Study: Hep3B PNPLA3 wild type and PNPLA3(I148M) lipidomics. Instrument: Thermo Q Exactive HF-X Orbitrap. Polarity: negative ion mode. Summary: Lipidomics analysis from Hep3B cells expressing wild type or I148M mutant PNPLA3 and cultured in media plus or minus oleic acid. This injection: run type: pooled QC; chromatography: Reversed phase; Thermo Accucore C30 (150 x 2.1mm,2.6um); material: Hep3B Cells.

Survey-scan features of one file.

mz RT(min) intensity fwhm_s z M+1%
938.6880 17.53 7.0e4 18 - -
524.5129 17.56 8.6e4 89 - -
249.0338 17.57 4.4e4 19 - -
1046.7716 17.57 4.0e4 4 - -
696.6066 17.57 3.9e4 4 - -
774.6226 17.59 3.1e5 4 1 47
852.6493 17.60 2.5e5 6 1 55
814.6358 17.60 1.9e5 7 1 51
866.6649 17.60 1.3e5 29 - -
758.6086 17.60 8.5e4 7 1 32
747.6146 17.62 1.7e5 14 1 26
784.6227 17.63 1.6e5 8 1 49
834.6280 17.63 7.9e4 5 1 81
939.6902 17.63 4.0e4 22 - -
710.6222 17.65 2.3e5 5 1 55
737.6418 17.65 1.9e5 5 1 51
674.6444 17.65 8.1e4 5 1 60
900.7174 17.65 5.5e4 6 - -
248.9450 17.65 5.3e4 26 - -
720.6136 17.68 3.3e5 6 1 45
1085.7796 17.68 6.8e4 9 1 104
669.6153 17.68 4.3e4 4 - -
642.5966 17.68 4.2e4 5 - -
762.6279 17.70 3.6e5 5 - -
864.6495 17.71 5.6e4 6 1 41
750.6238 17.73 1.6e5 6 1 51
682.6365 17.73 1.5e5 7 1 50
985.7478 17.73 7.8e4 14 1 72
867.6688 17.73 7.6e4 31 - -
1011.7643 17.76 3.5e5 9 1 61
786.6383 17.76 8.3e4 7 1 42
1105.7674 17.81 6.2e4 6 - -
878.6647 17.81 5.2e4 6 - -
839.6186 17.81 4.5e4 22 - -
701.5100 17.82 4.1e4 12 - -
854.6639 17.84 2.5e5 6 1 62
214.4147 17.84 1.0e5 8 - -
206.9420 17.84 5.0e4 74 - -
269.2122 17.84 4.1e4 10 - -
243.9467 17.84 4.1e4 11 - -
436.9496 17.84 4.0e4 44 - -
780.6729 17.85 1.2e5 5 1 68
1335.2449 17.85 1.0e5 4 1 57
1344.2713 17.85 9.1e4 4 1 126
694.9672 17.85 8.1e4 5 - -
1334.2418 17.85 6.8e4 4 - -
694.2875 17.85 6.5e4 5 - -
470.9721 17.85 5.4e4 6 - -
792.6172 17.85 4.7e4 7 - -
302.8284 17.85 4.1e4 8 - -
227.9666 17.85 4.0e4 8 - -
523.5095 17.87 2.0e5 154 - -
204.9399 17.87 1.2e5 97 - -
214.4191 17.87 9.2e4 10 - -
668.6127 17.87 8.2e4 5 - -
248.8865 17.87 4.2e4 15 - -
952.7074 17.88 1.4e5 5 1 72
230.9313 17.88 1.1e5 55 - -
1393.9151 17.88 6.5e4 23 - -
656.8853 17.88 4.8e4 62 - -
873.7075 17.90 2.7e5 23 - -
242.9945 17.91 4.4e4 29 - -
790.6518 17.94 4.5e4 8 - -
874.7110 17.96 1.6e5 22 - -
722.6668 17.96 4.7e4 5 - -
843.5929 18.00 1.2e5 55 - -
802.6327 18.00 8.8e4 6 1 60
1443.9330 18.00 4.1e4 14 - -
896.6358 18.04 1.6e5 7 1 49
964.6224 18.04 6.1e4 6 1 57
875.7143 18.04 5.4e4 17 - -
782.6115 18.04 4.3e4 37 - -
720.6517 18.05 2.5e5 5 1 51
762.6006 18.05 2.3e5 86 - -
788.6391 18.05 2.2e5 5 1 47
719.5864 18.05 1.0e5 119 - -
708.6518 18.07 2.0e5 6 - -
776.6393 18.07 1.6e5 6 - -
1039.9031 18.07 4.8e4 7 1 76
1107.8893 18.07 4.8e4 8 1 64
748.6164 18.07 4.7e4 23 - -
734.6675 18.07 3.9e4 4 - -
248.9482 18.08 4.5e4 14 - -
521.9134 18.10 4.0e4 16 - -
1343.9017 18.11 1.4e5 11 1 88
666.6411 18.13 1.3e5 5 1 48
236.9299 18.13 1.3e5 187 - -
763.6041 18.13 1.3e5 86 - -
734.6296 18.13 9.0e4 5 - -
686.6226 18.13 4.2e4 5 - -
696.6517 18.15 2.8e5 6 1 46
764.6395 18.15 2.3e5 6 1 42
1470.9519 18.15 4.2e4 13 - -
878.6649 18.16 8.5e4 6 1 49
234.9291 18.16 8.1e4 153 - -
1391.8988 18.18 7.5e4 11 1 79
1419.9300 18.19 1.3e5 16 1 74
684.4563 18.19 5.1e4 7 2 69
816.6496 18.21 4.3e4 8 - -
720.5899 18.22 5.9e4 76 - -
697.4641 18.25 6.7e4 7 - -
822.6311 18.27 4.0e4 5 - -
1417.9145 18.29 1.6e5 9 1 81
698.6234 18.29 7.6e4 5 1 61
692.6571 18.29 5.5e4 5 1 52
1485.9005 18.29 5.3e4 7 1 90
1445.9463 18.30 1.9e5 14 1 96
697.9656 18.30 6.7e4 8 - -
1399.9449 18.32 4.6e4 8 - -
696.6516 18.33 1.9e5 5 1 47
764.6399 18.33 9.7e4 5 1 46
537.5252 18.36 2.2e5 118 - -
1425.9615 18.36 4.8e4 11 - -
942.7173 18.38 7.6e4 23 - -
1357.9161 18.38 4.8e4 8 1 62
1443.9303 18.39 1.9e5 10 1 85
706.6725 18.39 1.2e5 4 1 44
1065.8113 18.39 6.1e4 6 1 83
1511.9175 18.39 5.7e4 9 1 97
248.8894 18.39 4.7e4 32 - -
774.6583 18.39 4.5e4 4 - -
1472.9667 18.41 1.4e5 15 - -
1013.7798 18.41 8.0e4 8 1 66
710.4713 18.41 6.0e4 7 2 106
943.7202 18.42 5.5e4 15 - -
1039.7952 18.44 2.3e5 7 1 64
1471.9616 18.45 1.3e5 17 - -
1383.9329 18.45 9.0e4 13 1 122
842.6651 18.45 6.6e4 6 1 55
248.9481 18.45 6.0e4 32 - -
887.7227 18.47 2.7e5 23 1 67
820.7404 18.47 9.8e4 5 1 41
214.4142 18.47 5.9e4 12 - -
748.6826 18.47 4.0e4 5 - -
249.0323 18.48 5.5e4 20 - -
1469.9465 18.50 1.0e5 11 1 101
538.5287 18.51 9.1e4 92 - -
723.9807 18.51 4.4e4 14 - -
846.7562 18.53 4.0e4 9 - -
748.6455 18.56 3.2e5 4 1 44
1409.9490 18.56 1.8e5 8 1 84
1345.9168 18.56 1.0e5 10 1 83
670.6277 18.56 5.6e4 4 - -
874.6929 18.56 4.2e4 16 1 73
717.6118 18.56 3.9e4 26 - -
916.7023 18.59 1.2e5 30 1 69
1393.9147 18.60 9.7e4 9 1 77
739.6575 18.62 8.3e4 5 1 44
712.6380 18.63 1.3e5 5 - -
1497.9745 18.63 7.5e4 15 - -
741.5690 18.63 4.1e4 71 - -
1435.9682 18.65 1.1e5 8 1 95
737.5808 18.66 1.1e5 127 1 44
890.6872 18.66 9.3e4 20 1 57
848.6749 18.68 7.4e4 24 - -
1498.9821 18.68 5.6e4 9 - -
1419.9301 18.69 2.9e5 9 1 87
1487.9173 18.69 9.0e4 11 1 94
698.4714 18.69 8.9e4 8 2 80
214.4158 18.69 6.1e4 27 - -
1555.9068 18.70 6.1e4 9 1 76
748.6182 18.72 4.9e4 28 - -
743.6336 18.72 4.4e4 99 - -
248.8861 18.73 5.2e4 39 - -
839.6187 18.75 7.6e4 41 1 52
595.5675 18.75 4.7e4 55 - -
711.4790 18.76 1.5e5 10 2 69
1581.9199 18.76 7.1e4 11 1 83
236.1051 18.76 6.8e4 62 - -
820.7407 18.76 5.9e4 5 1 56
1011.8114 18.76 5.1e4 24 - -
1649.9065 18.76 4.8e4 9 1 94
1474.9822 18.78 2.5e5 12 - -
1513.9325 18.78 1.3e5 9 1 90
846.7561 18.78 6.4e4 5 1 55
834.7557 18.79 9.6e4 5 1 45
551.5408 18.81 2.0e5 81 - -
1496.9636 18.81 4.9e4 9 - -
1473.9766 18.82 2.7e5 14 - -
856.6807 18.82 9.0e4 7 - -
1012.8160 18.82 4.3e4 26 - -
773.6420 18.82 4.3e4 47 - -
757.6469 18.84 4.8e4 36 - -
816.6079 18.84 4.1e4 56 - -
473.2824 18.85 9.3e4 29 - -
1471.9610 18.87 3.1e5 9 1 83
1385.9486 18.88 1.0e5 12 1 92
724.4870 18.88 9.3e4 6 2 76
1539.9476 18.88 8.3e4 8 1 103
735.5817 18.90 2.4e5 139 - -
1607.9349 18.90 5.7e4 10 1 96
724.6846 18.90 5.0e4 9 - -
239.1287 18.90 4.1e4 51 - -
859.5880 18.91 1.9e5 83 1 66
1411.9637 18.94 2.5e5 10 1 92
1017.8374 18.94 4.2e4 61 - -
967.8451 18.96 4.6e4 4 1 47
1433.9454 18.96 4.2e4 11 1 89
1476.9976 19.01 2.2e5 22 - -
1437.9808 19.03 2.1e5 10 1 111
1347.9322 19.03 5.2e4 11 1 81
1373.9482 19.07 2.2e5 11 1 81
846.7557 19.07 1.2e5 10 1 62
820.7405 19.07 9.7e4 5 1 68
1489.9358 19.07 5.4e4 17 1 113
521.9136 19.07 4.2e4 15 - -
1421.9464 19.09 2.1e5 12 1 77
822.7555 19.09 1.5e5 4 1 42
916.7589 19.10 9.0e4 4 - -
552.5443 19.10 8.6e4 72 - -
736.5851 19.12 1.3e5 128 - -
699.4796 19.12 6.4e4 11 2 74
715.6130 19.13 8.6e4 109 - -
1651.9230 19.13 5.3e4 8 - -
1515.9486 19.15 1.5e5 10 - -
712.4868 19.15 1.4e5 11 2 80
1509.9313 19.15 4.6e4 10 1 74
583.5301 19.16 2.1e5 89 - -
1583.9355 19.16 8.2e4 11 1 90
214.4185 19.16 6.3e4 18 - -
1499.9890 19.16 4.6e4 53 - -
1557.9232 19.16 4.0e4 17 - -
1516.9531 19.19 1.2e5 11 1 45
716.6163 19.19 4.6e4 92 - -
1561.9513 19.19 3.9e4 6 - -
481.3323 19.21 1.1e5 86 - -
300.9197 19.22 4.1e4 32 - -
290.8655 19.22 4.1e4 38 - -
1541.9647 19.23 1.3e5 11 1 97
862.6846 19.23 8.1e4 9 1 65
1609.9495 19.23 6.8e4 12 1 86
555.4983 19.25 3.1e5 90 - -
528.4698 19.25 1.6e5 88 - -
566.5599 19.25 9.4e4 79 1 27
708.6880 19.25 8.7e4 4 - -
513.4513 19.25 8.7e4 68 1 38
229.9055 19.25 4.9e4 36 - -
511.4732 19.25 4.4e4 82 - -
725.4953 19.26 1.1e5 11 2 102
1294.1259 19.26 6.3e4 4 1 99
426.4035 19.28 4.6e4 63 - -
283.1915 19.28 4.0e4 69 - -
1413.9790 19.29 1.3e5 12 1 96
565.5564 19.31 2.3e5 86 - -
747.6160 19.31 2.1e5 139 - -
1478.0088 19.34 1.8e5 12 1 87
1500.9921 19.34 4.7e4 15 - -
750.6981 19.34 4.3e4 4 - -
275.0764 19.35 4.5e4 24 - -
1387.9624 19.35 4.1e4 11 - -
249.0367 19.37 6.8e4 4 - -
214.4182 19.37 6.4e4 15 - -
1461.9766 19.37 4.4e4 11 1 92
724.8732 19.37 4.0e4 20 - -
1439.9954 19.38 2.3e5 10 1 80
248.9405 19.38 5.2e4 18 - -
248.8839 19.40 7.8e4 9 - -
848.7723 19.40 7.3e4 5 1 72
822.7562 19.40 6.9e4 4 1 49
265.1479 19.40 4.7e4 31 - -
604.8723 19.40 4.5e4 7 - -
1376.9670 19.48 1.2e5 11 1 57
1592.3757 19.48 5.8e4 4 1 111
975.9084 19.48 4.1e4 6 1 79
623.5986 19.48 4.1e4 62 - -
1466.0100 19.48 4.0e4 8 1 99
995.8762 19.50 1.9e5 6 1 78
462.3226 19.50 4.5e4 117 - -
288.1398 19.50 4.5e4 11 - -
244.9005 19.51 8.1e4 22 - -
777.6341 19.51 5.2e4 9 - -
1585.9505 19.51 4.0e4 11 - -
668.6269 19.53 4.0e4 37 - -
1375.9633 19.54 1.3e5 13 - -
1518.9670 19.54 6.1e4 15 1 50
688.9576 19.54 5.0e4 38 - -
297.1621 19.54 4.0e4 98 - -
1450.9808 19.56 2.1e5 15 - -
1294.1260 19.56 5.7e4 4 1 70
1586.9551 19.56 5.1e4 9 1 53
1491.9514 19.56 4.0e4 9 1 98
584.5330 19.57 1.0e5 58 - -
713.4947 19.57 9.3e4 9 2 67
569.5142 19.57 6.4e4 71 1 49
531.4086 19.57 5.2e4 18 - -
311.2226 19.57 4.5e4 4 - -
651.6298 19.57 4.2e4 12 - -
527.4667 19.59 3.5e5 90 - -
299.9189 19.59 3.0e5 73 - -
499.4354 19.59 2.6e5 71 1 38
579.5721 19.59 1.7e5 85 1 53
1431.0049 19.59 1.4e5 13 1 39
556.5014 19.59 1.4e5 88 1 27
639.5930 19.59 1.0e5 81 1 49
407.1686 19.59 9.3e4 91 - -
485.4197 19.59 9.2e4 74 1 37
594.5913 19.59 8.7e4 41 - -
294.1793 19.59 6.9e4 42 - -
457.3884 19.59 6.6e4 9 - -
471.4039 19.59 5.2e4 66 - -
1680.9543 19.59 4.1e4 6 - -
1475.9909 19.60 2.3e5 13 1 93
611.5616 19.60 1.5e5 72 1 50
1013.8258 19.60 5.5e4 30 - -
221.1543 19.60 5.1e4 67 - -
597.5458 19.60 4.7e4 26 - -
1611.9647 19.60 4.0e4 11 1 110
1543.9791 19.62 9.6e4 10 1 71
1517.9636 19.62 6.8e4 12 - -
299.2590 19.62 4.2e4 10 - -
297.2434 19.62 3.9e4 44 - -
726.5029 19.63 1.2e5 9 2 75
444.0570 19.63 5.3e4 21 - -
529.4721 19.63 4.3e4 4 - -
376.9035 19.65 5.4e4 29 - -
371.0446 19.65 4.4e4 13 - -
530.8673 19.65 4.2e4 16 - -
848.7718 19.66 2.4e5 5 1 64
306.9189 19.66 1.7e5 35 - -
247.8200 19.66 9.9e4 36 - -
221.8784 19.66 7.4e4 13 - -
330.9934 19.66 5.7e4 13 - -
297.0589 19.66 5.1e4 13 - -
328.9804 19.66 4.4e4 15 - -
212.9646 19.66 4.2e4 36 - -
204.9700 19.67 2.2e5 13 - -
607.6036 19.67 1.5e5 104 - -
1480.0211 19.67 9.7e4 13 - -
430.9286 19.67 8.3e4 13 - -
373.0496 19.67 5.3e4 14 - -
394.8919 19.67 5.1e4 13 - -
298.9572 19.67 4.7e4 35 - -
215.1284 19.67 4.5e4 47 - -
396.8909 19.67 4.1e4 22 - -
400.9091 19.69 1.5e5 33 - -
334.9972 19.69 1.5e5 14 - -
1415.9933 19.69 6.2e4 12 1 92
645.1506 19.69 5.0e4 31 - -
1442.0088 19.71 1.0e5 13 - -
333.9380 19.71 8.1e4 31 - -
291.0334 19.71 5.3e4 5 - -
210.9688 19.71 5.0e4 18 - -
368.8893 19.71 4.9e4 36 - -
300.9020 19.71 4.2e4 36 - -
248.8914 19.72 1.8e5 12 - -
248.9298 19.72 8.6e4 11 - -
498.1532 19.72 4.8e4 41 - -
944.7325 19.72 4.6e4 9 - -
446.9056 19.73 2.2e5 34 - -
359.0708 19.73 8.3e4 18 - -
464.9546 19.73 7.2e4 10 - -
372.9015 19.73 5.5e4 12 - -
265.9506 19.73 5.1e4 14 - -
949.7497 19.73 5.0e4 8 - -
240.9284 19.73 4.6e4 14 - -
348.9539 19.75 1.3e5 14 - -
468.8964 19.75 9.9e4 33 - -
227.9816 19.75 8.8e4 23 - -
435.8938 19.75 6.8e4 35 - -
248.7134 19.75 4.2e4 11 - -
402.8850 19.75 4.2e4 12 - -
322.8932 19.75 4.2e4 16 - -
332.9219 19.76 1.4e5 36 - -
1443.0131 19.76 7.8e4 11 - -
472.9168 19.76 5.4e4 8 - -
231.9851 19.76 5.2e4 13 - -
222.9781 19.76 5.0e4 12 - -
440.8888 19.76 4.3e4 16 - -
420.9052 19.76 4.0e4 20 - -
470.9720 19.78 9.7e4 29 - -
371.9007 19.78 5.3e4 11 - -
469.9133 19.78 5.3e4 23 - -
230.9313 19.78 5.3e4 28 - -
367.9606 19.78 5.2e4 34 - -
536.8841 19.80 2.0e5 21 - -
402.9846 19.80 1.4e5 34 - -
430.0689 19.80 1.1e5 52 - -
1294.1260 19.80 1.1e5 5 - -
442.8939 19.80 8.9e4 21 - -
436.9490 19.80 8.1e4 31 - -
401.9253 19.80 6.1e4 26 - -
556.8807 19.80 5.3e4 21 - -
241.9960 19.80 4.4e4 26 - -
540.9050 19.80 4.2e4 22 - -
674.9339 19.80 4.0e4 8 - -
572.8530 19.80 4.0e4 9 - -
392.9562 19.80 4.0e4 9 - -
588.8978 19.81 1.5e5 14 - -
457.0774 19.81 6.0e4 31 - -
488.8931 19.81 4.9e4 31 - -
504.8656 19.81 4.7e4 17 - -
656.8854 19.82 1.3e5 10 - -
538.9595 19.82 8.8e4 33 - -
522.9143 19.82 6.3e4 33 - -
443.0618 19.82 5.9e4 35 - -
724.8725 19.82 5.6e4 7 - -
604.8714 19.82 4.8e4 14 - -
578.8689 19.84 5.1e4 13 - -
572.9239 19.84 3.9e4 15 - -
814.6012 19.85 1.1e5 11 1 30
